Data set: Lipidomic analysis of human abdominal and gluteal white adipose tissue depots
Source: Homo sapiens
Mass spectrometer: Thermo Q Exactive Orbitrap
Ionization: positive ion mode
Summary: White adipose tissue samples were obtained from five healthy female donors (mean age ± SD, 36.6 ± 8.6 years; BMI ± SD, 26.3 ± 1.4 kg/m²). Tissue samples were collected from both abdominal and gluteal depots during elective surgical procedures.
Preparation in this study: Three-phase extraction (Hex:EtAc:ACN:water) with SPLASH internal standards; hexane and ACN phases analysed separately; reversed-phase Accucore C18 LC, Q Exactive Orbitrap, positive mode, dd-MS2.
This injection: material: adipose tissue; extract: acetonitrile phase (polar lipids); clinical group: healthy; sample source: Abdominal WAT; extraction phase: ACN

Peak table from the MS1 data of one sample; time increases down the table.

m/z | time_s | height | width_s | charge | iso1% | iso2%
788.611 | 297 | 2.3e5 | 19 | - | - | -
510.438 | 297 | 2.2e5 | 13 | - | - | -
813.575 | 297 | 1.6e5 | 32 | 2 | 82 | -
356.279 | 297 | 1.3e5 | 24 | - | - | -
414.322 | 297 | 9.9e4 | 19 | - | - | -
830.554 | 300 | 5.0e5 | 8 | - | - | -
950.612 | 300 | 4.9e5 | 11 | - | - | -
792.063 | 300 | 1.9e5 | 37 | 2 | 71 | -
363.253 | 300 | 8.7e4 | 40 | - | - | -
744.585 | 302 | 2.5e5 | 13 | - | - | -
519.044 | 302 | 2.3e5 | 27 | 3 | 90 | -
466.412 | 302 | 2.1e5 | 13 | - | - | -
533.719 | 302 | 2.0e5 | 40 | 3 | 102 | -
504.369 | 305 | 5.8e5 | 13 | - | - | -
769.548 | 305 | 3.7e5 | 32 | 2 | 74 | -
408.310 | 305 | 2.5e5 | 42 | - | - | -
431.385 | 305 | 2.5e5 | 13 | - | - | -
379.236 | 305 | 1.9e5 | 21 | - | - | -
502.375 | 305 | 1.3e5 | 56 | - | - | -
307.191 | 305 | 8.2e4 | 101 | - | - | -
747.535 | 308 | 5.9e5 | 27 | 2 | 70 | -
700.558 | 308 | 2.9e5 | 13 | - | - | -
458.421 | 308 | 1.1e5 | 16 | - | - | -
299.222 | 308 | 6.4e4 | 93 | - | - | -
720.341 | 310 | 5.4e5 | 8 | - | - | -
475.352 | 310 | 5.3e5 | 21 | 1 | 34 | -
916.607 | 310 | 3.2e5 | 19 | - | - | -
422.385 | 310 | 1.7e5 | 11 | - | - | -
675.420 | 313 | 6.3e5 | 8 | - | - | -
656.531 | 313 | 3.1e5 | 11 | - | - | -
356.316 | 313 | 2.8e5 | 11 | - | - | -
498.428 | 313 | 2.3e5 | 11 | - | - | -
678.472 | 313 | 2.2e5 | 21 | - | - | -
597.521 | 313 | 1.5e5 | 11 | - | - | -
324.218 | 313 | 1.5e5 | 369 | - | - | -
561.365 | 313 | 1.3e5 | 229 | - | - | -
351.100 | 313 | 1.3e5 | 123 | - | - | -
758.571 | 313 | 8.9e4 | 13 | - | - | -
291.196 | 313 | 8.2e4 | 107 | - | - | -
823.759 | 313 | 7.5e4 | 24 | - | - | -
601.524 | 313 | 6.9e4 | 104 | - | - | -
451.319 | 316 | 6.3e5 | 11 | - | - | -
466.330 | 316 | 5.6e5 | 11 | - | - | -
385.211 | 316 | 1.8e5 | 125 | - | - | -
317.306 | 316 | 1.0e5 | 77 | - | - | -
618.350 | 316 | 8.8e4 | 42 | - | - | -
355.332 | 318 | 5.9e5 | 11 | - | - | -
876.575 | 318 | 3.7e5 | 16 | - | - | -
612.505 | 318 | 2.9e5 | 16 | - | - | -
414.184 | 318 | 1.1e5 | 369 | - | - | -
372.348 | 321 | 5.1e5 | 11 | - | - | -
546.401 | 321 | 4.3e5 | 11 | - | - | -
389.589 | 321 | 9.6e4 | 35 | - | - | -
783.576 | 321 | 8.1e4 | 13 | - | - | -
310.311 | 324 | 4.4e5 | 11 | - | - | -
568.478 | 324 | 2.7e5 | 13 | - | - | -
481.875 | 324 | 2.1e5 | 24 | 2 | 60 | -
316.212 | 324 | 7.3e4 | 16 | - | - | -
483.345 | 326 | 5.2e5 | 11 | - | - | -
584.453 | 326 | 4.0e5 | 8 | - | - | -
568.428 | 326 | 3.6e5 | 11 | - | - | -
503.888 | 326 | 3.3e5 | 43 | 2 | 85 | -
512.468 | 326 | 3.0e5 | 11 | - | - | -
424.898 | 326 | 2.0e5 | 481 | - | - | -
460.364 | 326 | 1.2e5 | 61 | - | - | -
1168.853 | 326 | 8.7e4 | 24 | - | - | -
401.342 | 329 | 5.0e5 | 8 | - | - | -
566.411 | 329 | 2.0e5 | 16 | - | - | -
354.337 | 329 | 1.5e5 | 21 | - | - | -
268.199 | 329 | 7.7e4 | 27 | - | - | -
423.327 | 332 | 6.1e5 | 13 | - | - | -
524.453 | 332 | 3.1e5 | 13 | - | - | -
581.400 | 332 | 2.5e5 | 11 | - | - | -
1124.825 | 332 | 1.4e5 | 35 | - | - | -
377.327 | 332 | 8.6e4 | 58 | - | - | -
640.394 | 334 | 2.4e5 | 350 | - | - | -
412.416 | 334 | 1.5e5 | 13 | - | - | -
798.596 | 334 | 1.0e5 | 11 | - | - | -
269.248 | 334 | 7.7e4 | 123 | - | - | -
803.545 | 337 | 6.6e5 | 13 | 1 | 52 | -
454.293 | 337 | 4.6e5 | 77 | 1 | 31 | -
450.359 | 337 | 3.0e5 | 48 | - | - | -
1080.800 | 337 | 1.5e5 | 51 | 1 | 58 | -
395.314 | 340 | 2.9e5 | 11 | - | - | -
480.427 | 340 | 2.8e5 | 13 | - | - | -
1036.774 | 340 | 2.2e5 | 51 | 1 | 55 | -
290.867 | 340 | 1.5e5 | 352 | - | - | -
410.857 | 340 | 1.0e5 | 272 | - | - | -
493.123 | 340 | 9.9e4 | 246 | - | - | -
419.775 | 340 | 9.0e4 | 11 | - | - | -
507.368 | 340 | 8.5e4 | 11 | - | - | -
866.781 | 340 | 7.9e4 | 43 | - | - | -
357.148 | 342 | 6.0e5 | 16 | - | - | -
259.155 | 342 | 5.5e5 | 326 | 1 | 15 | 24
840.658 | 342 | 5.4e5 | 11 | - | - | -
670.563 | 342 | 5.0e5 | 11 | - | - | -
371.164 | 342 | 4.5e5 | 13 | - | - | -
266.173 | 342 | 4.0e5 | 13 | - | - | -
816.574 | 342 | 3.2e5 | 29 | 1 | 38 | -
343.132 | 342 | 3.0e5 | 13 | - | - | -
845.613 | 342 | 2.8e5 | 11 | - | - | -
992.747 | 342 | 2.7e5 | 40 | 1 | 52 | -
749.400 | 342 | 2.5e5 | 13 | - | - | -
425.135 | 342 | 2.3e5 | 13 | - | - | -
385.179 | 342 | 2.0e5 | 16 | - | - | -
306.852 | 342 | 2.0e5 | 502 | - | - | -
474.380 | 342 | 1.8e5 | 251 | - | - | -
439.151 | 342 | 1.8e5 | 21 | - | - | -
814.560 | 342 | 1.7e5 | 26 | - | - | -
436.872 | 342 | 1.7e5 | 291 | - | - | -
688.500 | 342 | 1.6e5 | 11 | - | - | -
505.865 | 342 | 1.2e5 | 294 | - | - | -
804.502 | 342 | 1.2e5 | 53 | - | - | -
490.376 | 342 | 1.2e5 | 106 | - | - | -
255.160 | 342 | 1.1e5 | 423 | - | - | -
453.862 | 342 | 1.0e5 | 326 | - | - | -
422.883 | 342 | 9.9e4 | 275 | - | - | -
257.100 | 342 | 9.2e4 | 13 | - | - | -
405.301 | 342 | 9.0e4 | 24 | - | - | -
319.285 | 342 | 8.2e4 | 262 | - | - | -
289.274 | 342 | 6.7e4 | 246 | - | - | -
411.173 | 342 | 6.6e4 | 24 | - | - | -
774.492 | 345 | 6.4e5 | 24 | 1 | 42 | -
417.302 | 345 | 1.4e5 | 544 | - | - | -
558.437 | 345 | 8.3e4 | 144 | - | - | -
772.477 | 345 | 7.6e4 | 21 | - | - | -
326.233 | 345 | 7.4e4 | 224 | - | - | -
698.594 | 345 | 7.4e4 | 29 | - | - | -
307.191 | 345 | 7.2e4 | 37 | - | - | -
280.236 | 345 | 6.7e4 | 29 | - | - | -
259.191 | 348 | 3.9e5 | 11 | - | - | -
402.359 | 348 | 3.3e5 | 13 | - | - | -
948.721 | 348 | 2.8e5 | 45 | 1 | 55 | -
436.401 | 348 | 2.3e5 | 13 | - | - | -
659.289 | 348 | 1.7e5 | 13 | - | - | -
783.576 | 348 | 1.7e5 | 21 | - | - | -
272.945 | 348 | 9.3e4 | 275 | - | - | -
676.315 | 350 | 6.2e5 | 11 | - | - | -
342.337 | 350 | 5.7e5 | 13 | - | - | -
423.359 | 350 | 4.5e5 | 16 | - | - | -
461.365 | 350 | 4.2e5 | 48 | 2 | 59 | -
767.389 | 350 | 2.4e5 | 66 | 1 | 59 | -
521.379 | 350 | 2.4e5 | 16 | - | - | -
448.292 | 350 | 1.2e5 | 48 | - | - | -
451.362 | 350 | 1.1e5 | 21 | - | - | -
307.857 | 350 | 8.3e4 | 222 | - | - | -
330.337 | 350 | 8.2e4 | 224 | - | - | -
291.195 | 350 | 8.1e4 | 257 | - | - | -
325.238 | 350 | 6.8e4 | 18 | - | - | -
522.373 | 353 | 6.3e5 | 11 | - | - | -
904.695 | 353 | 3.5e5 | 40 | 1 | 50 | -
823.605 | 353 | 2.8e5 | 11 | - | - | -
412.307 | 353 | 2.7e5 | 16 | 2 | 51 | -
336.327 | 353 | 2.5e5 | 16 | - | - | -
829.618 | 353 | 2.5e5 | 18 | 1 | 57 | -
519.360 | 353 | 9.3e4 | 40 | - | - | -
546.401 | 353 | 7.7e4 | 32 | - | - | -
279.181 | 353 | 6.4e4 | 16 | - | - | -
298.311 | 356 | 4.1e5 | 13 | - | - | -
392.374 | 356 | 1.6e5 | 42 | - | - | -
427.283 | 356 | 8.4e4 | 21 | - | - | -
610.543 | 356 | 7.2e4 | 26 | - | - | -
316.213 | 356 | 7.1e4 | 53 | - | - | -
397.320 | 358 | 4.8e5 | 11 | 2 | 50 | -
860.669 | 358 | 4.5e5 | 40 | 1 | 55 | -
398.327 | 358 | 2.3e5 | 11 | - | - | -
824.663 | 358 | 1.9e5 | 21 | 1 | 47 | -
490.346 | 358 | 1.1e5 | 32 | - | - | -
837.658 | 361 | 2.5e5 | 16 | 1 | 53 | -
640.896 | 361 | 1.7e5 | 406 | - | - | -
463.379 | 361 | 1.7e5 | 18 | - | - | -
816.642 | 364 | 4.3e5 | 48 | 1 | 50 | -
478.179 | 364 | 2.4e5 | 56 | 1 | 41 | -
506.369 | 366 | 6.1e4 | 16 | - | - | -
772.616 | 369 | 4.6e5 | 48 | 1 | 42 | -
497.259 | 369 | 1.2e5 | 37 | - | - | -
400.182 | 369 | 1.2e5 | 235 | - | - | -
538.146 | 369 | 8.7e4 | 21 | - | - | -
346.881 | 369 | 8.2e4 | 40 | - | - | -
560.874 | 369 | 6.1e4 | 61 | - | - | -
481.285 | 371 | 4.2e5 | 53 | 1 | 37 | -
727.438 | 371 | 6.4e4 | 24 | - | - | -
314.278 | 371 | 5.7e4 | 21 | - | - | -
728.589 | 374 | 4.4e5 | 42 | 1 | 45 | -
574.432 | 374 | 4.3e5 | 8 | - | - | -
876.575 | 374 | 3.9e5 | 11 | - | - | -
930.623 | 374 | 2.9e5 | 13 | - | - | -
539.407 | 374 | 2.1e5 | 11 | - | - | -
542.407 | 374 | 7.9e4 | 16 | - | - | -
469.394 | 374 | 6.0e4 | 32 | - | - | -
726.625 | 374 | 5.4e4 | 24 | - | - | -
935.578 | 377 | 4.0e5 | 13 | 1 | 63 | -
951.552 | 377 | 2.8e5 | 13 | - | - | -
732.375 | 377 | 1.5e5 | 21 | - | - | -
454.463 | 377 | 8.4e4 | 21 | - | - | -
499.306 | 377 | 7.8e4 | 61 | - | - | -
315.254 | 377 | 5.7e4 | 21 | - | - | -
684.563 | 379 | 4.2e5 | 32 | 1 | 39 | -
641.398 | 379 | 7.4e4 | 185 | - | - | -
285.335 | 379 | 7.1e4 | 195 | - | - | -
457.272 | 382 | 4.5e5 | 50 | 1 | 31 | -
514.411 | 382 | 3.1e5 | 13 | - | - | -
686.522 | 382 | 2.8e5 | 11 | - | - | -
747.364 | 382 | 1.1e5 | 35 | - | - | -
446.889 | 382 | 5.7e4 | 24 | - | - | -
731.389 | 385 | 2.8e5 | 53 | 1 | 31 | 45
546.438 | 385 | 6.7e4 | 37 | - | - | -
391.830 | 385 | 5.2e4 | 35 | - | - | -
565.406 | 387 | 4.9e5 | 8 | - | - | -
640.537 | 387 | 4.3e5 | 29 | 1 | 34 | -
460.364 | 387 | 2.0e5 | 96 | - | - | -
384.348 | 387 | 1.3e5 | 11 | - | - | -
750.403 | 387 | 1.2e5 | 24 | - | - | -
680.482 | 387 | 5.3e4 | 16 | - | - | -
696.435 | 390 | 6.6e5 | 16 | 1 | 39 | -
741.494 | 390 | 5.9e5 | 21 | 1 | 51 | 13
716.402 | 390 | 5.4e5 | 27 | 1 | 63 | -
744.445 | 390 | 4.1e5 | 40 | 1 | 45 | -
711.447 | 390 | 3.8e5 | 13 | - | - | -
694.420 | 390 | 2.0e5 | 13 | - | - | -
726.434 | 390 | 1.4e5 | 56 | - | - | -
739.478 | 390 | 1.3e5 | 13 | 1 | 67 | -
772.477 | 390 | 9.8e4 | 24 | - | - | -
448.293 | 390 | 7.9e4 | 198 | - | - | -
414.868 | 390 | 6.9e4 | 153 | - | - | -
260.158 | 390 | 6.4e4 | 51 | - | - | -
308.280 | 390 | 6.3e4 | 37 | - | - | -
370.129 | 390 | 6.2e4 | 27 | - | - | -
852.798 | 390 | 5.2e4 | 32 | - | - | -
283.227 | 390 | 5.0e4 | 19 | - | - | -
639.366 | 393 | 6.3e5 | 11 | 1 | 44 | -
695.427 | 393 | 4.7e5 | 13 | - | - | -
774.566 | 393 | 4.4e5 | 32 | 1 | 52 | -
319.227 | 393 | 2.2e5 | 13 | - | - | -
324.327 | 393 | 1.5e5 | 61 | - | - | -
571.465 | 393 | 1.3e5 | 16 | - | - | -
386.400 | 393 | 9.9e4 | 53 | - | - | -
293.175 | 393 | 7.5e4 | 88 | - | - | -
596.511 | 395 | 3.9e5 | 37 | 1 | 38 | -
773.552 | 395 | 2.6e5 | 40 | - | - | -
322.186 | 395 | 7.6e4 | 69 | - | - | -
375.845 | 395 | 6.7e4 | 193 | - | - | -
627.541 | 395 | 6.3e4 | 21 | - | - | -
554.443 | 398 | 2.5e5 | 8 | - | - | -
395.289 | 398 | 6.6e4 | 40 | - | - | -
796.549 | 401 | 7.9e4 | 11 | - | - | -
269.248 | 401 | 7.3e4 | 233 | - | - | -
692.836 | 401 | 6.6e4 | 45 | - | - | -
306.243 | 401 | 5.3e4 | 48 | - | - | -
552.485 | 403 | 3.6e5 | 37 | 1 | 40 | -
818.592 | 403 | 2.0e5 | 21 | 1 | 50 | -
495.891 | 403 | 1.2e5 | 32 | - | - | -
376.305 | 403 | 7.2e4 | 11 | - | - | -
374.064 | 403 | 6.9e4 | 13 | - | - | -
346.881 | 403 | 6.3e4 | 70 | - | - | -
301.294 | 403 | 6.2e4 | 107 | - | - | -
287.242 | 403 | 5.7e4 | 67 | - | - | -
541.423 | 406 | 6.3e5 | 11 | - | - | -
534.321 | 406 | 4.3e5 | 11 | - | - | -
471.288 | 406 | 1.4e5 | 40 | - | - | -
629.556 | 406 | 9.8e4 | 342 | - | - | -
801.586 | 406 | 8.1e4 | 35 | - | - | -
359.206 | 406 | 8.0e4 | 230 | - | - | -
708.517 | 406 | 6.9e4 | 13 | - | - | -
877.807 | 406 | 5.6e4 | 32 | - | - | -
256.963 | 406 | 4.9e4 | 19 | - | - | -
478.390 | 409 | 4.1e5 | 54 | 1 | 31 | -
409.311 | 409 | 3.1e5 | 13 | - | - | -
693.506 | 409 | 2.6e5 | 11 | - | - | -
556.422 | 409 | 7.6e4 | 59 | - | - | -
490.871 | 409 | 7.5e4 | 139 | - | - | -
399.348 | 409 | 7.0e4 | 45 | - | - | -
356.353 | 411 | 2.3e5 | 11 | - | - | -
654.495 | 411 | 2.0e5 | 13 | - | - | -
377.327 | 411 | 6.3e4 | 27 | - | - | -
337.236 | 411 | 5.0e4 | 19 | - | - | -
508.459 | 414 | 4.0e5 | 37 | 1 | 28 | -
554.420 | 414 | 1.6e5 | 8 | - | - | -
798.566 | 414 | 1.6e5 | 40 | 1 | 47 | -
517.904 | 414 | 1.5e5 | 54 | - | - | -
572.848 | 414 | 8.2e4 | 203 | - | - | -
500.396 | 414 | 5.9e4 | 32 | - | - | -
283.227 | 417 | 6.5e4 | 158 | - | - | -
865.770 | 417 | 5.9e4 | 21 | - | - | -
638.574 | 417 | 5.4e4 | 13 | - | - | -
509.325 | 420 | 6.1e5 | 35 | 1 | 29 | -
502.411 | 420 | 2.4e5 | 62 | 1 | 31 | -
426.842 | 420 | 1.1e5 | 285 | - | - | -
316.213 | 420 | 6.8e4 | 51 | - | - | -
562.819 | 420 | 6.5e4 | 155 | - | - | -
272.223 | 420 | 5.2e4 | 24 | - | - | -
325.201 | 420 | 5.0e4 | 43 | - | - | -
327.254 | 422 | 5.8e5 | 51 | 1 | 19 | -
669.447 | 422 | 5.5e5 | 11 | - | - | -
300.896 | 422 | 3.0e5 | 385 | - | - | -
464.432 | 422 | 2.8e5 | 46 | 1 | 32 | -
664.491 | 422 | 2.7e5 | 11 | - | - | -
518.406 | 422 | 1.6e5 | 121 | - | - | -
369.889 | 422 | 1.1e5 | 323 | - | - | -
385.874 | 422 | 1.0e5 | 342 | - | - | -
439.817 | 422 | 6.9e4 | 142 | - | - | -
514.411 | 422 | 6.9e4 | 16 | - | - | -
759.574 | 422 | 6.0e4 | 24 | - | - | -
287.149 | 422 | 5.4e4 | 46 | - | - | -
287.222 | 422 | 5.0e4 | 59 | - | - | -
266.173 | 425 | 2.8e5 | 27 | - | - | -
647.514 | 425 | 2.7e5 | 11 | 1 | 35 | -
326.342 | 425 | 2.5e5 | 54 | 1 | 24 | -
294.940 | 425 | 1.6e5 | 318 | - | - | -
971.754 | 425 | 1.3e5 | 24 | 1 | 64 | -
504.861 | 425 | 1.1e5 | 304 | - | - | -
659.289 | 425 | 1.1e5 | 38 | - | - | -
756.555 | 425 | 9.9e4 | 59 | - | - | -
354.895 | 425 | 8.9e4 | 219 | - | - | -
400.416 | 425 | 8.9e4 | 30 | - | - | -
365.278 | 425 | 8.2e4 | 24 | - | - | -
964.783 | 425 | 8.2e4 | 14 | - | - | -
749.400 | 425 | 8.1e4 | 19 | - | - | -
683.368 | 425 | 7.2e4 | 30 | - | - | -
294.241 | 425 | 6.9e4 | 32 | - | - | -
292.864 | 425 | 5.7e4 | 86 | - | - | -
683.603 | 425 | 5.3e4 | 24 | - | - | -
437.876 | 427 | 1.7e5 | 302 | - | - | -
358.855 | 427 | 1.4e5 | 317 | - | - | -
311.930 | 427 | 1.1e5 | 275 | - | - | -
494.831 | 427 | 9.6e4 | 224 | - | - | -
412.854 | 427 | 8.1e4 | 153 | - | - | -
521.851 | 427 | 7.7e4 | 86 | - | - | -
446.889 | 427 | 6.8e4 | 158 | - | - | -
257.100 | 427 | 6.6e4 | 56 | - | - | -
443.833 | 427 | 6.5e4 | 139 | - | - | -
464.896 | 427 | 6.4e4 | 80 | - | - | -
342.869 | 427 | 5.5e4 | 83 | - | - | -
259.191 | 427 | 5.3e4 | 86 | - | - | -
495.835 | 427 | 5.1e4 | 19 | - | - | -
673.530 | 430 | 4.2e5 | 14 | 1 | 36 | -
447.905 | 430 | 2.5e5 | 248 | - | - | -
368.883 | 430 | 2.2e5 | 328 | - | - | -
379.917 | 430 | 2.0e5 | 283 | - | - | -
371.102 | 430 | 1.6e5 | 35 | - | - | -
612.165 | 430 | 1.3e5 | 24 | 1 | 56 | -
317.886 | 430 | 1.1e5 | 342 | - | - | -
718.417 | 430 | 1.0e5 | 14 | - | - | -
969.739 | 430 | 8.7e4 | 14 | - | - | -
355.071 | 430 | 8.3e4 | 16 | - | - | -
302.233 | 430 | 5.5e4 | 59 | - | - | -
420.886 | 433 | 3.2e5 | 267 | - | - | -
647.424 | 433 | 2.1e5 | 11 | - | - | -
469.392 | 433 | 1.3e5 | 16 | - | - | -
573.851 | 433 | 9.8e4 | 262 | - | - | -
710.492 | 433 | 9.0e4 | 11 | - | - | -
478.845 | 433 | 7.3e4 | 198 | - | - | -
641.839 | 433 | 6.8e4 | 195 | - | - | -
514.877 | 433 | 6.3e4 | 134 | - | - | -
461.831 | 433 | 6.1e4 | 32 | - | - | -
373.901 | 433 | 5.9e4 | 32 | - | - | -
731.390 | 433 | 5.9e4 | 19 | - | - | -
420.406 | 436 | 2.5e5 | 40 | 1 | 25 | -
505.893 | 436 | 6.6e4 | 16 | - | - | -
784.586 | 436 | 5.4e4 | 14 | - | - | -
403.379 | 438 | 7.6e4 | 35 | - | - | -
554.420 | 441 | 2.2e5 | 11 | - | - | -
315.273 | 441 | 5.0e4 | 46 | - | - | -
776.580 | 444 | 1.4e5 | 19 | - | - | -
558.858 | 444 | 4.6e4 | 16 | - | - | -
427.600 | 447 | 7.2e4 | 32 | - | - | -
507.139 | 447 | 5.3e4 | 65 | - | - | -
420.297 | 447 | 5.1e4 | 22 | - | - | -
915.671 | 447 | 5.0e4 | 11 | - | - | -
537.314 | 449 | 3.0e5 | 11 | - | - | -
583.379 | 449 | 2.6e5 | 315 | - | - | -
426.322 | 449 | 1.6e5 | 21 | 2 | 55 | -
851.637 | 449 | 1.2e5 | 16 | - | - | -
859.608 | 449 | 7.3e4 | 13 | - | - | -
344.244 | 449 | 5.6e4 | 54 | - | - | -
500.396 | 449 | 5.2e4 | 38 | - | - | -
385.155 | 449 | 4.9e4 | 19 | - | - | -
714.470 | 452 | 1.2e5 | 180 | - | - | -
372.137 | 452 | 1.0e5 | 366 | - | - | -
376.379 | 452 | 9.6e4 | 40 | - | - | -
359.353 | 452 | 9.5e4 | 43 | - | - | -
378.901 | 452 | 7.3e4 | 139 | - | - | -
496.510 | 452 | 5.9e4 | 43 | - | - | -
261.222 | 452 | 5.1e4 | 19 | - | - | -
514.410 | 454 | 5.7e4 | 38 | - | - | -
659.289 | 454 | 4.5e4 | 27 | - | - | -
448.392 | 457 | 4.2e5 | 8 | - | - | -
431.353 | 457 | 1.7e5 | 11 | - | - | -
520.334 | 457 | 5.0e4 | 19 | - | - | -
482.856 | 457 | 4.8e4 | 21 | - | - | -
267.160 | 457 | 4.7e4 | 27 | - | - | -
712.610 | 457 | 4.5e4 | 40 | - | - | -
563.823 | 457 | 4.3e4 | 13 | - | - | -
449.359 | 460 | 2.7e5 | 29 | - | - | -
427.379 | 460 | 2.1e5 | 24 | - | - | -
472.438 | 460 | 1.3e5 | 27 | - | - | -
444.406 | 460 | 1.2e5 | 29 | - | - | -
270.978 | 460 | 1.0e5 | 254 | - | - | -
725.522 | 460 | 6.5e4 | 97 | - | - | -
744.446 | 460 | 5.4e4 | 51 | - | - | -
